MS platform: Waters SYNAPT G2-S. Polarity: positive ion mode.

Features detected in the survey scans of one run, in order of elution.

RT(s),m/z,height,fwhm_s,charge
192,311.145,6.1e2,9,-
193,271.061,2.3e3,5,-
193,269.136,2.0e3,5,-
193,259.096,1.7e3,3,-
193,165.128,6.9e2,6,-
193,415.098,5.1e2,6,-
193,288.124,4.5e2,6,-
194,240.159,1.6e3,6,1
196,238.144,4.6e3,5,-
196,156.066,4.1e3,5,-
196,287.055,3.4e3,6,-
196,163.112,3.2e3,5,-
196,357.189,1.9e3,4,-
196,121.102,1.8e3,5,-
196,191.143,1.5e3,5,-
196,262.163,1.5e3,5,-
196,209.154,8.8e2,5,-
196,135.117,7.8e2,7,-
196,173.133,6.5e2,7,-
196,425.179,6.4e2,8,-
196,137.096,3.9e2,10,-
197,291.120,4.9e2,7,-
197,220.919,4.0e2,39,-
198,275.125,1.5e3,4,-
198,106.066,1.5e3,4,-
198,235.133,1.3e3,16,-
198,217.123,1.1e3,4,-
198,267.157,9.4e2,7,-
198,189.127,8.7e2,8,-
198,207.138,6.8e2,7,-
199,207.024,4.9e3,5,-
199,220.055,2.8e3,4,-
199,331.081,2.1e3,4,-
199,221.050,1.8e3,4,-
199,412.142,1.5e3,4,-
199,266.139,1.5e3,5,-
199,267.057,1.1e3,3,-
199,859.193,1.1e3,5,-
199,396.111,9.8e2,4,-
199,225.035,7.9e2,3,-
199,298.123,7.0e2,7,-
199,279.081,5.6e2,7,-
199,107.086,4.5e2,12,-
200,256.155,5.2e3,4,1
200,349.124,4.3e3,4,-
200,239.125,2.0e3,4,-
200,181.123,2.0e3,4,-
200,240.159,1.6e3,4,-
200,477.103,1.5e3,4,-
200,145.102,7.4e2,12,-
200,300.118,4.4e2,5,-
201,459.129,6.3e3,4,-
201,254.097,5.3e3,4,-
201,273.102,3.4e3,5,1
201,383.165,2.7e3,3,1
201,415.164,2.6e3,3,-
201,227.060,2.6e3,5,-
201,195.121,1.9e3,6,-
201,233.077,1.7e3,5,-
201,213.071,1.7e3,5,-
201,280.152,1.4e3,4,-
201,291.048,1.2e3,5,-
201,430.129,1.0e3,3,-
201,243.032,1.0e3,3,-
201,209.049,9.0e2,4,-
201,829.186,6.7e2,7,-
201,223.055,6.4e2,4,-
201,167.107,4.2e2,6,-
201,385.183,4.2e2,7,-
201,235.096,4.1e2,5,-
201,226.109,3.7e2,4,-
201,271.115,3.6e2,11,-
202,259.076,4.0e3,5,-
202,231.081,3.1e3,6,-
202,365.122,2.2e3,3,-
202,211.095,2.1e3,4,-
202,360.166,1.7e3,3,-
202,307.118,1.6e3,3,-
202,241.066,1.3e3,6,-
202,245.148,1.1e3,3,-
202,389.103,1.1e3,4,-
202,355.169,1.0e3,4,-
202,319.055,9.4e2,5,-
202,451.201,9.1e2,4,-
202,347.051,8.0e2,5,-
202,221.129,7.8e2,4,-
202,185.076,7.3e2,5,-
202,337.161,7.0e2,10,-
203,134.097,6.7e3,4,-
203,261.121,4.1e3,4,-
203,197.129,3.5e3,4,-
203,257.096,7.8e2,4,-
203,1132.120,6.1e2,5,3
203,279.158,4.1e2,11,-
203,307.153,3.5e2,12,-
204,295.152,8.4e2,9,-
204,297.168,5.3e2,6,-
204,177.055,5.1e2,8,-
204,379.170,4.5e2,4,-
204,223.132,4.3e2,7,-
206,271.060,2.1e3,7,1
206,197.081,2.1e3,5,-
206,293.138,1.6e3,4,-
206,262.110,6.2e2,4,-
206,158.063,5.3e2,4,-
206,295.188,4.5e2,5,-
206,334.094,3.7e2,5,-
207,130.066,5.0e3,4,-
207,287.061,1.9e3,3,-
207,519.113,1.7e3,4,-
207,176.071,1.6e3,4,-
207,165.092,8.9e2,3,-
207,197.117,6.8e2,5,-
207,199.181,4.6e2,5,-
208,238.106,2.7e3,4,-
208,141.091,1.8e3,5,-
208,193.086,1.2e3,4,-
208,170.118,9.4e2,4,-
208,198.113,8.2e2,4,-
208,286.086,7.4e2,4,-
208,315.122,6.6e2,3,-
208,268.076,6.4e2,6,-
208,212.088,4.4e2,12,-
208,299.119,3.7e2,8,-
209,229.122,2.5e3,5,-
209,247.133,2.5e3,5,-
209,335.107,2.2e3,5,-
209,219.138,1.1e3,5,-
209,201.128,7.6e2,5,-
209,254.070,7.2e2,5,-
209,291.121,4.4e2,4,-
210,342.055,7.3e3,5,1
210,358.223,5.4e2,8,-
212,218.079,4.6e3,5,-
212,266.060,4.5e3,5,1
212,209.118,3.5e3,6,-
212,202.105,2.7e3,5,1
212,106.065,1.9e3,5,-
212,168.102,1.8e3,5,-
212,411.162,1.7e3,10,-
212,235.133,1.6e3,5,-
212,275.126,1.3e3,5,-
212,181.086,7.7e2,6,-
212,415.145,7.3e2,7,-
212,132.081,6.8e2,5,-
213,234.149,5.3e3,3,-
213,243.081,3.8e3,7,-
213,233.142,3.4e3,5,-
213,173.083,3.1e3,3,-
213,172.076,2.7e3,5,-
213,186.092,2.0e3,3,-
213,144.081,1.9e3,5,-
213,225.071,1.8e3,3,-
213,162.023,1.7e3,3,-
213,179.126,1.6e3,3,-
213,215.086,9.9e2,3,-
213,109.101,9.0e2,6,-
213,197.076,7.5e2,3,-
213,385.184,6.4e2,6,-
214,541.804,9.2e2,4,2
214,387.159,3.6e2,5,-
214,215.128,3.6e2,11,-
215,425.154,1.9e3,4,1
215,278.137,1.2e3,4,-
215,383.168,1.2e3,5,-
215,252.160,7.9e2,7,-
215,431.166,7.1e2,4,-
215,285.076,6.8e2,10,-
215,563.079,6.2e2,4,-
215,440.114,5.5e2,7,-
216,133.102,4.6e3,4,1
216,541.095,3.3e3,5,1
216,193.159,2.5e3,4,-
216,211.170,2.1e3,4,-
216,589.076,2.0e3,4,-
216,119.086,1.9e3,4,-
216,393.209,1.8e3,4,-
216,543.073,1.4e3,4,-
216,256.155,1.3e3,4,-
216,603.105,1.2e3,4,-
216,393.149,8.6e2,5,-
216,213.078,6.8e2,5,-
216,105.071,6.1e2,8,-
216,441.122,5.2e2,4,-
216,233.153,5.1e2,10,-
216,471.154,3.9e2,7,-
217,153.091,1.4e3,4,-
217,342.227,7.0e2,4,-
217,125.097,5.2e2,4,-
218,179.107,1.2e3,5,-
218,254.139,1.0e3,4,-
218,294.132,9.4e2,4,-
218,267.952,8.5e2,22,-
218,296.107,7.7e2,6,-
218,268.155,5.3e2,3,-
218,367.012,4.5e2,8,-
218,149.015,4.3e2,9,-
219,461.109,1.9e3,5,-
219,374.253,5.0e2,5,-
219,207.066,4.9e2,6,-
219,264.983,4.2e2,10,-
220,385.183,8.4e2,4,-
220,132.004,4.8e2,6,-
220,254.921,3.5e2,18,-
221,287.056,9.0e2,8,-
222,257.096,9.7e2,4,-
222,387.201,7.8e2,7,-
223,323.059,2.6e3,8,1
223,207.102,1.2e3,4,-
223,189.092,3.7e2,8,-
224,281.150,5.2e3,6,-
224,372.238,2.9e3,4,1
224,249.146,1.9e3,4,-
224,239.139,1.8e3,4,-
224,134.097,1.6e3,4,-
224,176.107,9.2e2,10,-
224,367.021,7.9e2,11,-
224,365.028,6.8e2,11,-
224,221.117,6.8e2,4,-
224,137.988,4.4e2,55,-
224,309.168,3.5e2,24,-
225,287.158,1.9e3,5,-
225,148.113,1.1e3,5,-
225,336.150,8.2e2,5,-
225,267.119,7.5e2,11,-
225,151.112,6.8e2,7,-
225,173.133,6.6e2,9,-
225,137.096,6.0e2,4,-
225,243.081,6.0e2,5,-
225,534.136,4.6e2,5,-
225,123.081,4.4e2,11,-
225,118.066,4.0e2,5,-
226,463.239,7.0e3,5,-
226,181.086,5.5e3,5,-
226,135.117,5.1e3,5,-
226,149.133,5.0e3,5,-
226,153.128,4.9e3,5,-
226,299.056,4.8e3,5,-
226,253.144,4.2e3,5,-
226,322.123,4.0e3,5,-
226,206.155,4.0e3,5,-
226,294.129,3.9e3,5,1
226,276.179,3.8e3,5,-
226,195.138,3.3e3,5,-
226,217.123,3.2e3,5,-
226,277.162,3.1e3,5,-
226,193.123,2.8e3,5,-
226,135.081,2.4e3,5,-
226,308.119,2.1e3,7,-
226,278.134,2.0e3,5,-
226,207.138,1.9e3,5,-
226,189.127,1.9e3,5,-
226,133.101,1.8e3,5,-
226,357.089,1.4e3,5,-
226,272.120,1.3e3,6,1
226,309.110,1.2e3,5,-
226,159.117,1.2e3,5,-
226,182.082,1.1e3,5,-
226,323.184,9.9e2,5,-
226,340.134,9.5e2,5,-
226,195.101,9.5e2,5,-
226,273.114,9.3e2,10,-
226,107.086,8.7e2,6,-
226,131.087,8.1e2,5,-
226,314.136,7.6e2,5,-
226,275.126,7.0e2,6,-
226,175.112,6.8e2,5,-
226,335.156,6.7e2,8,-
226,147.081,6.6e2,6,-
226,163.075,4.0e2,25,-
226,137.060,4.0e2,10,-
228,214.103,3.7e3,5,-
228,186.107,3.4e3,5,-
228,210.110,2.9e3,4,-
228,258.092,2.5e3,6,1
228,271.124,2.4e3,5,-
228,230.098,2.3e3,5,-
228,226.075,1.5e3,5,-
228,291.121,9.2e2,6,-
228,189.129,7.2e2,8,-
228,251.127,5.8e2,7,-
228,239.087,5.6e2,8,-
228,107.049,5.0e2,10,-
228,548.126,4.5e2,5,-
228,386.052,4.3e2,6,-
229,209.117,3.5e3,5,-
229,507.114,3.1e3,5,-
229,411.163,1.7e3,6,-
229,331.080,1.7e3,6,-
229,123.044,1.4e3,10,-
229,339.053,1.2e3,8,-
229,163.112,7.7e2,7,-
229,295.152,5.0e2,8,-
229,191.143,4.8e2,11,-
229,236.168,3.8e2,41,-
229,249.112,3.7e2,18,-
230,361.006,1.3e3,12,-
230,393.023,1.2e3,12,-
230,313.066,1.1e3,8,-
230,133.065,4.6e2,14,-
230,354.055,4.4e2,10,-
231,351.017,3.3e3,14,1
231,243.101,1.1e3,15,-
231,156.066,5.8e2,3,-
231,341.024,5.5e2,9,-
231,238.144,5.5e2,4,-
231,331.039,3.6e2,14,-
232,359.035,1.2e3,12,1
232,293.042,5.2e2,11,-
233,271.060,6.6e3,14,1
233,167.071,3.1e3,5,-
233,121.065,2.7e3,4,-
233,251.164,1.4e3,5,-
233,477.103,1.1e3,4,-
233,233.154,1.0e3,4,-
233,291.158,9.9e2,4,-
233,233.100,7.9e2,5,-
233,387.030,7.3e2,11,-
233,269.061,5.3e2,4,-
234,335.107,2.4e3,4,-
234,265.143,2.2e3,4,-
234,247.133,2.1e3,4,-
234,219.139,8.5e2,4,-
234,201.128,5.7e2,5,-
234,229.122,5.5e2,4,-
235,429.992,5.0e2,10,-
235,139.076,4.9e2,4,-
236,203.110,4.3e3,4,-
236,125.097,2.4e3,5,-
236,263.128,1.7e3,5,-
236,266.140,1.3e3,5,-
236,220.138,1.0e3,4,-
236,245.117,8.2e2,4,-
236,143.107,7.7e2,4,-
236,538.231,3.9e2,7,-
237,516.250,8.7e2,7,1
237,285.076,6.0e2,3,-
237,177.055,3.6e2,16,-
239,236.989,4.6e2,28,-
240,376.269,1.0e3,4,-
240,395.164,6.8e2,4,-
240,370.222,6.8e2,9,-
241,416.265,9.5e2,5,-
241,249.148,8.5e2,7,-
241,328.122,4.8e2,5,-
241,398.253,4.4e2,5,-
241,371.168,3.8e2,5,-
242,164.107,2.5e3,6,1
242,344.243,5.1e2,5,-
244,166.087,1.2e3,5,-
244,799.173,8.0e2,10,-
245,381.150,5.9e3,5,1
245,399.160,3.8e3,5,-
245,381.210,2.6e3,5,-
245,135.117,2.1e3,5,-
245,177.128,1.6e3,6,-
245,265.144,1.5e3,6,-
245,325.176,1.3e3,5,-
245,224.128,1.2e3,5,-
245,459.192,1.2e3,3,-
245,149.098,1.1e3,7,-
245,248.147,8.3e2,5,-
245,121.102,6.9e2,6,-
245,107.086,6.8e2,6,-
245,149.133,6.4e2,5,-
245,133.102,6.2e2,7,-
245,223.169,5.8e2,5,-
245,147.117,3.5e2,23,-
246,449.178,1.2e3,5,-
246,258.169,6.2e2,4,-
246,429.121,5.5e2,6,-
246,239.058,5.1e2,5,-
246,131.088,5.0e2,7,-
246,223.095,4.6e2,5,-
246,247.132,4.4e2,5,-
246,280.097,4.3e2,8,-
246,109.101,4.0e2,11,-
246,181.083,3.9e2,4,-
247,165.055,2.1e3,4,-
247,207.065,1.8e3,4,-
247,349.127,1.2e3,3,-
247,253.065,1.1e3,4,-
247,444.223,1.1e3,5,-
247,165.092,1.0e3,4,-
247,209.076,9.1e2,5,-
247,137.097,9.0e2,6,-
247,227.086,8.7e2,4,-
247,151.076,6.9e2,6,-
247,285.101,5.3e2,4,-
247,199.092,5.3e2,5,-
247,267.122,5.1e2,8,-
248,347.114,9.7e2,4,-
248,137.060,5.5e2,6,-
249,309.087,8.0e2,5,-
249,485.121,6.9e2,5,-
249,252.161,6.0e2,4,-
249,270.170,5.2e2,5,-
250,243.102,1.9e3,4,-
250,261.112,1.9e3,4,-
250,372.103,8.9e2,4,-
